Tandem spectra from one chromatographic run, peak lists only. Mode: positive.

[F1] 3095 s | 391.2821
M/Z	373.4284	279.1671	261.0759	167.0181	163.1943	149.0424	123.1482	113.0926
Int.	0.16	0.92	0.15	0.22	0.02	1.00	0.03	0.33

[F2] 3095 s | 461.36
M/Z	445.2871	444.5343	443.4899	415.4177	403.4884	339.3518	321.2850	307.1514	303.2049	289.0644	275.1454	267.2793	195.0954	177.1907	167.0238	155.1278	149.0399	141.1547	140.1436	123.1403	121.1283	113.0497	99.0904	85.1038
Int.	0.03	0.02	0.29	0.02	0.04	0.05	0.34	0.32	0.82	1.00	0.02	0.05	0.49	0.13	0.03	0.56	0.29	0.76	0.03	0.02	0.04	0.08	0.40	0.29

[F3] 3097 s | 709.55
M/Z	187.0808	186.0771	185.0764	184.0729	124.9993
Int.	0.04	0.28	0.36	1.00	0.04

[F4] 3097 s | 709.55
M/Z	187.1164	186.0646	185.0695	184.0962
Int.	0.03	0.25	0.39	1.00

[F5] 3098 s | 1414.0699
M/Z	1354.1432	890.7249	889.6862	722.6508	721.6418	720.6531	708.4734	707.5728	706.7488
Int.	0.04	0.07	0.05	0.03	0.14	0.13	0.23	1.00	0.90

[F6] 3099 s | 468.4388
M/Z	468.4392	412.3770	368.3508	328.3199	311.2932	184.0730	123.1164	102.0907
Int.	0.75	0.03	1.00	0.19	0.25	0.03	0.04	0.02

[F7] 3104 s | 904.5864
M/Z	895.2245	887.7427	886.8707	885.4753	870.7189	869.6420	868.8327	852.3461	846.7243	845.6803	830.8183	773.5900	771.8752	770.6610	766.4996	752.4609	728.7123	627.5999	611.7543	609.6782	599.5782	598.3505	579.4181	554.4417	314.1636	307.3776	246.1439	218.9252
Int.	0.18	0.43	1.00	0.11	0.18	0.36	0.17	0.22	0.19	0.32	0.12	0.16	0.16	0.16	0.12	0.15	0.12	1.00	0.29	0.13	0.13	0.14	0.17	0.12	0.13	0.11	0.12	0.11

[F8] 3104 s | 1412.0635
M/Z	185.0763	184.0727	124.9993	98.9836
Int.	0.10	1.00	0.11	0.04

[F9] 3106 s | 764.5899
M/Z	706.5844	623.5563	579.5861	578.6320	577.5829	184.0328
Int.	0.49	1.00	0.40	0.04	0.03	0.34

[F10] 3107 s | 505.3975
M/Z	488.4170	487.4005	477.4457	475.5263	469.5120	463.4228	461.5027	459.4374	450.3062	449.3490	447.4425	445.4667	432.3743	429.4435	421.4644	405.4914	393.4012	379.3655	365.3471	297.2771	275.1964	221.2324	193.1721	183.1880	179.1589	151.1108	137.0750	123.1263
Int.	0.22	1.00	0.04	0.03	0.10	0.03	0.02	0.04	0.03	0.17	0.10	0.04	0.04	0.02	0.03	0.02	0.02	0.02	0.03	0.03	0.03	0.02	0.02	0.02	0.03	0.04	0.04	0.03

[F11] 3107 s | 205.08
M/Z	172.2153	149.1306	144.1696	137.0427	135.1169	121.1009	104.9978	100.8689	98.9991	97.8588
Int.	0.74	0.80	0.64	0.68	0.91	1.00	0.60	0.70	0.69	0.53

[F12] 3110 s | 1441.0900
M/Z	1382.0930	1381.1169	917.7151	916.7145	915.6838	891.7344	890.7117	889.7460	749.6791	748.6652	747.6674	746.6440	735.6309	734.6295	733.6514	732.6461	722.6636	721.6526	720.6742	709.6003	708.6247	707.6548	706.6581
Int.	0.04	0.08	0.05	0.07	0.02	0.04	0.06	0.03	0.02	0.11	0.14	0.07	0.12	0.69	1.00	0.52	0.09	0.13	0.07	0.09	0.57	0.90	0.54

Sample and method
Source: Homo sapiens
Acquired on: LTQ Orbitrap Velos
Extract: MPLEx chloroform phase (lipids)
Material: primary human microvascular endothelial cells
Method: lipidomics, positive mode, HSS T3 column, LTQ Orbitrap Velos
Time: 12 h
Treatment: mock infection
Data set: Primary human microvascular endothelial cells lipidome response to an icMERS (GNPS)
